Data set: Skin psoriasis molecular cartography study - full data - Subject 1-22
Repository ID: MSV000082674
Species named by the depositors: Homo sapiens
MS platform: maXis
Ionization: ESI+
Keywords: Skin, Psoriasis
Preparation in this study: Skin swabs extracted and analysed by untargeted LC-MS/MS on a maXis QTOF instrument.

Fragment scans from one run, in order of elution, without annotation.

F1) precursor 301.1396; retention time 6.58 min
m/z, abundance
80.9455, 70
97.1011, 48
125.0317, 83
149.0606, 82
229.1198, 100
241.1383, 68
242.2478, 100

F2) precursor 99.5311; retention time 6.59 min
m/z, abundance
89.0403, 43
90.5058, 56
97.0275, 41
99.5343, 100

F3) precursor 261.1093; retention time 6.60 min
m/z, abundance
125.0339, 96
143.0165, 9
198.1206, 66
206.0272, 9
216.0038, 52
216.9924, 97
217.0657, 98
224.0329, 100

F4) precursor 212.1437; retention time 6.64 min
m/z, abundance
105.0298, 6
135.0961, 6
149.0606, 24
152.9766, 12
158.8344, 24
169.9432, 26
190.9671, 22
191.0138, 10
194.9907, 28
212.1409, 100

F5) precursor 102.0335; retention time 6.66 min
m/z, abundance
79.0179, 100
88.0225, 84
97.0385, 48

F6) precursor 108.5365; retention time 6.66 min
m/z, abundance
87.0023, 87
88.8623, 27
95.0145, 95
98.0168, 100

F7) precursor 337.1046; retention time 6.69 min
m/z, abundance
80.9474, 28
103.0589, 37
189.1585, 40
197.9194, 38
259.8882, 25
272.9968, 51
277.0948, 26
278.8979, 31
281.1434, 34
288.8656, 23
290.8896, 22
293.8843, 28
321.1388, 26
335.1993, 38
337.1075, 100

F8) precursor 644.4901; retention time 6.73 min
m/z, abundance
133.0910, 90
269.9306, 65
277.0349, 54
309.1785, 72
317.8089, 71
451.3324, 100
459.2773, 54
460.2910, 66
488.7923, 46
489.3374, 53
506.8260, 65
542.8959, 76
546.2406, 53
596.6393, 76
619.8085, 87
628.4877, 69
642.4260, 74
642.4764, 43

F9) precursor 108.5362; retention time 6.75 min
m/z, abundance
87.0079, 38
95.7561, 20
96.0130, 38
97.5188, 32
98.4949, 31
98.5127, 100
98.6252, 27

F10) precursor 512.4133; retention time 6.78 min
m/z, abundance
133.0862, 26
177.1182, 21
214.9037, 19
239.1420, 22
248.0746, 24
248.8988, 17
327.2017, 100
327.2388, 25
328.2088, 41
332.9115, 17
409.0935, 27
427.4203, 20
465.0340, 18
466.1922, 30
477.7882, 20
493.6831, 19
495.3937, 17
496.3934, 26

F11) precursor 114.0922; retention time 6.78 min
m/z, abundance
103.5073, 45
114.0936, 100

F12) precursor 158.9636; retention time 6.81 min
m/z, abundance
90.9755, 100

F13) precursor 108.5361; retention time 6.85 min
m/z, abundance
89.5062, 20
96.0092, 34
98.5116, 100

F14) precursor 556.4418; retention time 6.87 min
m/z, abundance
133.0846, 31
135.0869, 29
177.1130, 36
221.1471, 25
257.2507, 24
301.2633, 28
311.1849, 23
371.2470, 31
381.2145, 25
433.8145, 23
449.4679, 34
457.9749, 26
481.0704, 24
512.8817, 26
523.1251, 23
539.4086, 34
548.9484, 27
556.4352, 100

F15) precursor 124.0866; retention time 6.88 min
m/z, abundance
110.1286, 14
124.0866, 100

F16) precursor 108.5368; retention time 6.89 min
m/z, abundance
87.0037, 37
89.5043, 33
97.5169, 30
98.0177, 52
98.5124, 100

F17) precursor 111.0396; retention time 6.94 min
m/z, abundance
87.0018, 100
88.0219, 48
96.9974, 27
97.0283, 71
99.0107, 85
100.0121, 41
105.0115, 35
109.0340, 62
111.0422, 54

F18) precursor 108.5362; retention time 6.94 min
m/z, abundance
97.5150, 39
98.5140, 100
99.5038, 3

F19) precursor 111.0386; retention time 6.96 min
m/z, abundance
87.0049, 65
88.0229, 45
96.0112, 100
97.0151, 46
99.0127, 36
100.0997, 15
106.0101, 38
106.0367, 36
108.0234, 24
111.0381, 56

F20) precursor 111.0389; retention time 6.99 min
m/z, abundance
79.0148, 73
87.0040, 100
88.0060, 28
88.0217, 73
97.0091, 63
97.0261, 61
99.0129, 61
100.0340, 12
100.1215, 37
100.9367, 18
108.0193, 55
111.0380, 62

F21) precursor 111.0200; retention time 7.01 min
m/z, abundance
79.0166, 51
87.0037, 54
88.0228, 40
90.0071, 40
97.0310, 40
99.0146, 100
108.0213, 46

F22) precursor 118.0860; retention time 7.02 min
m/z, abundance
118.0852, 100

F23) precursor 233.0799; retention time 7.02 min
m/z, abundance
98.9196, 40
151.9408, 49
176.1143, 51
209.0400, 72
210.1278, 100
212.1470, 63
233.0801, 52

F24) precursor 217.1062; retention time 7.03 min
m/z, abundance
80.9487, 100
133.9318, 42
175.9561, 43
201.0104, 34
213.9751, 25
215.1573, 20
217.1066, 58

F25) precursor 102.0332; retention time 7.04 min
m/z, abundance
79.0184, 100
88.0206, 88
92.0347, 51
97.0291, 62

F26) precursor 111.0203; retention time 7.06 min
m/z, abundance
74.9769, 26
99.5290, 100
99.6685, 17

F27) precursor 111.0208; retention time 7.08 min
m/z, abundance
92.9486, 87
97.0092, 100
109.0175, 49

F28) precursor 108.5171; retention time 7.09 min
m/z, abundance
86.0072, 61
87.0056, 75
98.0131, 100

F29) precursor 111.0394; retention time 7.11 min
m/z, abundance
90.5285, 46
98.5129, 43
99.5158, 34
108.5178, 100

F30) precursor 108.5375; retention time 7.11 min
m/z, abundance
87.0000, 48
88.0024, 42
96.0100, 57
98.0143, 100
106.8839, 12

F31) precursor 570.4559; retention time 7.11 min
m/z, abundance
89.0605, 91
133.0872, 76
134.0907, 56
177.1124, 48
223.1354, 45
235.2022, 26
301.1398, 29
327.1912, 26
355.9303, 29
371.2297, 100
372.2313, 36
432.9293, 37
435.9831, 31
493.3083, 47
525.0005, 48
540.5046, 32
568.1831, 30
570.4622, 99

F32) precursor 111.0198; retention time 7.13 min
m/z, abundance
87.0028, 68
92.9466, 55
97.0287, 76
99.0127, 72
102.0342, 100
109.0216, 68

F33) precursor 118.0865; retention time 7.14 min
m/z, abundance
118.0326, 18
118.0607, 18
118.0867, 100

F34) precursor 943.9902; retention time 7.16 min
m/z, abundance
112.8701, 61
190.0152, 88
355.2928, 59
374.8179, 59
398.8215, 68
400.8965, 80
431.0325, 66
460.0321, 84
480.6695, 66
518.9460, 100
546.8825, 70
589.7452, 68
640.8405, 66
688.6273, 73
732.7413, 71
805.4893, 62
851.6176, 59
878.2536, 62

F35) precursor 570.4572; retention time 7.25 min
m/z, abundance
122.0753, 37
134.0884, 38
183.2155, 40
217.0806, 31
238.9026, 44
258.8189, 39
275.1789, 42
355.2705, 30
362.9896, 16
371.1401, 14
371.2321, 24
518.6339, 25
540.0287, 36
553.4195, 34
568.1879, 29
570.4579, 100

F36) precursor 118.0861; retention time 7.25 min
m/z, abundance
92.1339, 6
107.5158, 26
118.0880, 100

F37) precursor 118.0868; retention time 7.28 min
m/z, abundance
104.0684, 20
118.0857, 100

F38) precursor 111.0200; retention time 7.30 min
m/z, abundance
89.5081, 46
97.7193, 4
98.5121, 59
99.5135, 47
99.5269, 43
106.0142, 39
108.5181, 100
108.5385, 52
109.5141, 54

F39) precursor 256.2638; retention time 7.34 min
m/z, abundance
89.0573, 19
90.9736, 21
102.0905, 15
125.0298, 12
140.0650, 22
153.1661, 20
172.8635, 13
196.0750, 11
237.2186, 20
239.1484, 16
242.1676, 13
256.2663, 100

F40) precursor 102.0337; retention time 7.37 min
m/z, abundance
79.0166, 74
88.0201, 73
95.0319, 79
97.0267, 100

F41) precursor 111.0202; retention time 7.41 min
m/z, abundance
79.0166, 100
87.0094, 58
88.0210, 56
97.0287, 66
99.0166, 46

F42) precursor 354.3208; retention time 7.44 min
m/z, abundance
99.0582, 73
149.1457, 65
158.9649, 60
162.0450, 100
227.2312, 56
283.1804, 78
304.2769, 96
312.1573, 76
313.1802, 71
313.2893, 76
331.3035, 96
332.3075, 84
332.3426, 53
333.3073, 93
338.3420, 73
339.0444, 93
349.3019, 78
354.3218, 75

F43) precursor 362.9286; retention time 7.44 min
m/z, abundance
80.9456, 16
82.9449, 44
90.9736, 26
127.0740, 85
164.0784, 63
226.9514, 81
239.0870, 89
283.8331, 78
286.7846, 69
319.8718, 100
358.6960, 8
359.8528, 23

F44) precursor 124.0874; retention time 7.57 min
m/z, abundance
107.0977, 25
110.5359, 32
111.8019, 23
124.0869, 100

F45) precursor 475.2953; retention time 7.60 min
m/z, abundance
235.0529, 36
251.0507, 46
252.0485, 64
269.0305, 31
273.9601, 45
285.2785, 36
306.9495, 40
307.1093, 97
308.1182, 36
309.1197, 36
363.1759, 100
364.1610, 32
364.2179, 37
419.2322, 94
420.1895, 32
445.7462, 42
447.0609, 36
475.2889, 95

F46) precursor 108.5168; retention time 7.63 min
m/z, abundance
96.0101, 34
97.0092, 37
98.0143, 100
98.4793, 32
98.5136, 52
98.7537, 31
98.8170, 13
108.5178, 33

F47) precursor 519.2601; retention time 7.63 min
m/z, abundance
162.9091, 16
258.9308, 11
268.1409, 11
284.1782, 13
298.3451, 15
299.0804, 8
337.9143, 14
363.1716, 31
366.8936, 11
413.4925, 9
440.2606, 12
470.4173, 12
475.3055, 20
476.3055, 18
479.3065, 12
503.2305, 15
516.5534, 9
519.2599, 100

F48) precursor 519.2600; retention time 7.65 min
m/z, abundance
155.9637, 9
220.8573, 9
245.7692, 8
251.0454, 8
252.0512, 8
258.0068, 8
307.1086, 17
308.1029, 9
326.9067, 8
366.2042, 12
383.0368, 11
403.2281, 10
451.4929, 10
472.9554, 9
474.7599, 8
503.2387, 9
517.3708, 8
519.2574, 100

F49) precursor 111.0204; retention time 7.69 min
m/z, abundance
87.0056, 69
88.0042, 85
97.0102, 100
100.0162, 82
106.0143, 79
108.8785, 24
111.0235, 90

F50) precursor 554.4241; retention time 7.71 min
m/z, abundance
116.0262, 22
132.9880, 35
182.9008, 23
184.8822, 22
205.1102, 31
244.8946, 20
279.1139, 23
290.8354, 25
293.2917, 26
323.7340, 29
355.1994, 21
430.2244, 21
451.1981, 23
482.4803, 25
483.1574, 32
537.4006, 22
547.2829, 26
554.4213, 100

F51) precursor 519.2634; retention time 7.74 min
m/z, abundance
134.9991, 62
208.8934, 33
253.8789, 34
322.0476, 37
357.0485, 39
364.7754, 45
376.9260, 37
389.9781, 36
399.8344, 31
424.8023, 18
428.8724, 50
483.1918, 21
498.8647, 43
500.3755, 36
503.2211, 46
516.3680, 29
517.3572, 31
519.2646, 100

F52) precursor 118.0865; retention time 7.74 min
m/z, abundance
80.2816, 27
99.9485, 33
105.5173, 18
118.0856, 100

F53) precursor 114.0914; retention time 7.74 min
m/z, abundance
93.5013, 17
114.0908, 100

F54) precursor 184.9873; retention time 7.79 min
m/z, abundance
99.9705, 69
116.9682, 49
125.0296, 53
126.9688, 100
143.9597, 57
165.9631, 74
177.8654, 8
179.9847, 53
180.0060, 26

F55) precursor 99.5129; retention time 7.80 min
m/z, abundance
99.5118, 100
100.0121, 90

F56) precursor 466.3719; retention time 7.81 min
m/z, abundance
80.9509, 68
89.0591, 62
133.0888, 84
178.8794, 74
183.2072, 70
267.1391, 57
268.9617, 57
319.7934, 72
328.9770, 80
368.1853, 64
410.9978, 57
422.3435, 57
429.0743, 59
439.7850, 57
447.4010, 76
449.3921, 66
451.3750, 59
466.3744, 100

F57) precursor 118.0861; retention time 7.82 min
m/z, abundance
88.9335, 10
118.0855, 100

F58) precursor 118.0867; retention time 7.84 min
m/z, abundance
118.0857, 100

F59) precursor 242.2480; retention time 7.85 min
m/z, abundance
98.0931, 30
158.9649, 46
187.0918, 34
207.1332, 36
223.0909, 38
225.1444, 28
242.2503, 100

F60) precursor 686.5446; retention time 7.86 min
m/z, abundance
121.0976, 36
125.0319, 46
133.0866, 32
140.0675, 26
177.1106, 27
216.9166, 24
222.0025, 35
282.2880, 34
341.8175, 22
406.2844, 25
459.2824, 30
476.2736, 29
641.4854, 38
641.7723, 23
660.5157, 31
661.3948, 21
669.4990, 37
686.5398, 100

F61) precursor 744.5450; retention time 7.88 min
m/z, abundance
117.0886, 54
155.1828, 50
177.9899, 53
184.0748, 51
252.2662, 44
337.1108, 49
408.8608, 64
431.1648, 42
441.2957, 50
452.6770, 74
479.8986, 43
485.1825, 45
591.8425, 40
725.4683, 37
729.5326, 39
734.0068, 42
740.8466, 69
744.5472, 100

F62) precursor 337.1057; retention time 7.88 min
m/z, abundance
151.0943, 30
155.9713, 8
168.0130, 6
178.9886, 45
302.8395, 17
308.8959, 18
321.2207, 24
331.2165, 27
337.1052, 100

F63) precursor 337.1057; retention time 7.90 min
m/z, abundance
140.0674, 16
151.1040, 19
184.8983, 15
206.9558, 19
276.9227, 24
285.1071, 23
295.9155, 20
300.8052, 16
303.2339, 23
313.1978, 17
313.2575, 7
331.4082, 16
332.8356, 22
335.2518, 16
337.1069, 100

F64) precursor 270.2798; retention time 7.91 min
m/z, abundance
151.0063, 16
184.8902, 19
211.0482, 23
211.8548, 17
234.8547, 12
267.7341, 10
270.2798, 100

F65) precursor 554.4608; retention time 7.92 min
m/z, abundance
133.0861, 57
263.9546, 25
288.0111, 20
301.0602, 20
310.9570, 20
313.2010, 31
327.2017, 36
355.0636, 27
371.1096, 35
372.0967, 37
373.0993, 27
537.2322, 21
537.4348, 100
537.4883, 21
537.9974, 23
538.4473, 23
540.4348, 20
554.4660, 99

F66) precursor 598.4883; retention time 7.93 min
m/z, abundance
177.1130, 23
215.1457, 39
261.1104, 32
273.9729, 42
327.1945, 58
335.2370, 24
344.8080, 26
359.8939, 31
404.8386, 40
407.3143, 25
425.1957, 24
524.5355, 21
559.2431, 35
563.3925, 31
581.4600, 50
582.4872, 25
583.1016, 20
598.4822, 100

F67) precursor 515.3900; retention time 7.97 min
m/z, abundance
177.1129, 16
184.8846, 39
202.9032, 25
229.8907, 23
248.1278, 16
256.9032, 14
345.1771, 23
360.7655, 14
372.8843, 14
376.8834, 18
380.8380, 21
391.9590, 15
402.8371, 15
405.9312, 20
448.0990, 18
457.2475, 26
481.2578, 20
515.3909, 100

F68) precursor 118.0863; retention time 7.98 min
m/z, abundance
83.3600, 23
118.0869, 100

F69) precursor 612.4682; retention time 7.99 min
m/z, abundance
117.0562, 43
133.0819, 74
140.0673, 28
161.0797, 50
167.0994, 37
205.1067, 39
255.1221, 38
275.9410, 30
281.8871, 42
291.9584, 36
296.9080, 50
330.7353, 30
406.8573, 32
437.2249, 31
497.9063, 27
547.3336, 33
559.5913, 43
612.4689, 100

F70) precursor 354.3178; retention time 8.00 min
m/z, abundance
95.0164, 33
99.0626, 34
103.0586, 30
107.0298, 34
113.0793, 26
121.0647, 34
149.1238, 39
195.2102, 19
226.9435, 20
229.0838, 27
287.1213, 44
313.2893, 47
331.3051, 100
331.3440, 36
332.2974, 9
333.3072, 26
349.3195, 43
354.3134, 39

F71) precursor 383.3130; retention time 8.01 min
m/z, abundance
80.9474, 16
123.0392, 14
151.1455, 13
181.9475, 15
193.0056, 6
204.0234, 15
213.1385, 12
283.0364, 9
307.8659, 9
324.3529, 14
338.3455, 34
347.0266, 19
357.8379, 12
381.3378, 22
383.3120, 100

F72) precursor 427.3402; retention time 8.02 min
m/z, abundance
184.8837, 24
187.0780, 26
232.0511, 19
244.8478, 18
279.0074, 29
315.1710, 20
320.8252, 26
324.3278, 21
329.1826, 15
329.9152, 26
333.9971, 26
342.7661, 15
358.0034, 21
363.8232, 20
392.9872, 18
419.7899, 16
425.2830, 20
427.3360, 100

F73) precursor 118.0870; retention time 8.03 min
m/z, abundance
99.4900, 18
108.5178, 31
118.0871, 100

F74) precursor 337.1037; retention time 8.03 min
m/z, abundance
125.0962, 86
173.0988, 83
199.1546, 59
222.9690, 55
244.8540, 100
267.9455, 53
289.9274, 31
319.2853, 59
